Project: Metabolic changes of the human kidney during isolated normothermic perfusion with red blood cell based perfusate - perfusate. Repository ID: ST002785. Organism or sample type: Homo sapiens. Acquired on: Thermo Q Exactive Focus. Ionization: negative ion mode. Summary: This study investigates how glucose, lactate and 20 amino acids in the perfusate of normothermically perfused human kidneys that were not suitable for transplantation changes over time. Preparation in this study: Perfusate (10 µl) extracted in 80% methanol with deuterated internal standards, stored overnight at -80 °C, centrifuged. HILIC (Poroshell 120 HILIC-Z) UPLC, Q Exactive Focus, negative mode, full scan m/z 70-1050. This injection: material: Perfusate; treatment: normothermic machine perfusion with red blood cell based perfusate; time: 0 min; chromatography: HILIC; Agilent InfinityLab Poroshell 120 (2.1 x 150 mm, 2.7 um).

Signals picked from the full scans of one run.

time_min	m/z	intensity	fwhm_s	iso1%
0.28	149.944	2.3e5	1	-
0.28	96.969	2.3e5	1	-
0.28	127.897	2.3e5	1	-
0.28	272.883	2.2e5	3	-
0.28	146.908	1.6e5	1	-
0.28	100.985	1.6e5	1	-
0.28	339.926	1.1e5	3	-
0.28	370.060	8.8e4	2	-
0.28	160.892	7.9e4	2	-
0.28	144.975	6.8e4	1	-
0.28	156.894	6.8e4	2	-
0.28	555.153	6.6e4	1	-
0.28	98.967	5.8e4	1	-
0.28	150.111	5.5e4	26	-
0.28	154.014	4.6e4	3	-
0.28	273.883	4.5e4	2	-
0.28	168.980	4.3e4	2	-
0.28	164.895	3.6e4	2	-
0.28	184.994	3.1e4	8	-
0.28	166.014	2.6e5	2	-
0.28	154.942	2.4e5	1	-
0.28	94.004	1.5e5	1	-
0.28	339.903	1.4e5	1	-
0.28	316.889	1.2e5	14	23
0.28	187.051	9.6e4	9	-
0.28	376.856	6.4e4	1	-
0.28	297.243	5.0e4	1	-
0.28	269.212	4.3e4	1	-
0.28	155.046	4.2e4	7	-
0.28	158.893	4.1e4	2	-
0.28	315.893	3.4e4	11	-
0.28	309.174	3.4e4	1	-
0.28	156.056	3.2e4	4	-
0.29	84.009	2.8e5	1	-
0.29	174.015	2.5e5	1	-
0.29	212.907	2.3e5	2	-
0.29	264.968	2.2e5	1	-
0.29	218.852	2.1e5	2	-
0.29	250.891	2.1e5	2	-
0.29	183.004	1.5e5	1	-
0.29	138.019	1.4e5	4	-
0.29	158.911	1.3e5	2	-
0.29	209.933	1.2e5	3	-
0.29	125.929	1.2e5	1	-
0.29	160.911	1.1e5	2	-
0.29	292.953	1.1e5	2	-
0.29	247.892	9.3e4	1	-
0.29	167.009	9.0e4	2	-
0.29	156.005	9.0e4	73	-
0.29	448.999	8.9e4	2	-
0.29	346.992	7.9e4	1	-
0.29	292.836	7.7e4	2	-
0.29	225.927	7.4e4	1	-
0.29	88.004	6.9e4	4	-
0.29	83.025	6.9e4	3	-
0.29	99.925	6.0e4	2	-
0.29	238.912	5.5e4	1	-
0.29	256.845	5.4e4	2	-
0.29	209.129	5.3e4	64	-
0.29	90.010	5.2e4	3	-
0.29	153.992	4.8e4	2	-
0.29	259.936	4.8e4	5	-
0.29	211.000	4.6e4	1	-
0.29	126.031	4.3e4	2	-
0.29	279.960	4.0e4	3	-
0.29	488.992	3.8e4	6	-
0.29	220.178	3.8e4	5	-
0.29	218.056	3.8e4	1	-
0.29	179.934	3.5e4	2	-
0.30	234.819	1.7e5	1	-
0.30	257.939	1.5e5	5	-
0.30	221.874	1.1e5	6	-
0.30	223.872	8.9e4	5	-
0.30	394.867	7.9e4	10	-
0.30	284.958	7.0e4	1	-
0.30	281.983	3.4e4	2	-
0.30	125.900	1.3e5	2	-
0.30	247.989	6.3e4	4	-
0.30	177.908	5.5e4	2	-
0.31	166.914	1.9e5	2	-
0.31	228.066	6.5e4	2	-
0.31	183.898	5.8e4	3	-
0.31	132.045	4.7e4	2	-
0.31	193.087	4.2e4	2	-
0.31	99.045	4.1e4	2	-
0.31	153.019	3.8e4	2	-
0.31	167.035	3.7e4	2	-
0.31	152.071	3.6e4	2	-
0.31	106.918	3.2e4	2	-
0.32	289.087	2.4e5	2	20
0.32	243.066	2.1e5	2	13
0.32	87.045	2.1e5	42	-
0.32	397.108	2.0e5	2	26
0.32	227.071	1.8e5	2	-
0.32	381.113	1.8e5	2	27
0.32	149.061	1.7e5	3	-
0.32	165.055	1.2e5	2	-
0.32	149.024	9.9e4	3	-
0.32	147.045	9.6e4	2	-
0.32	434.051	9.1e4	4	-
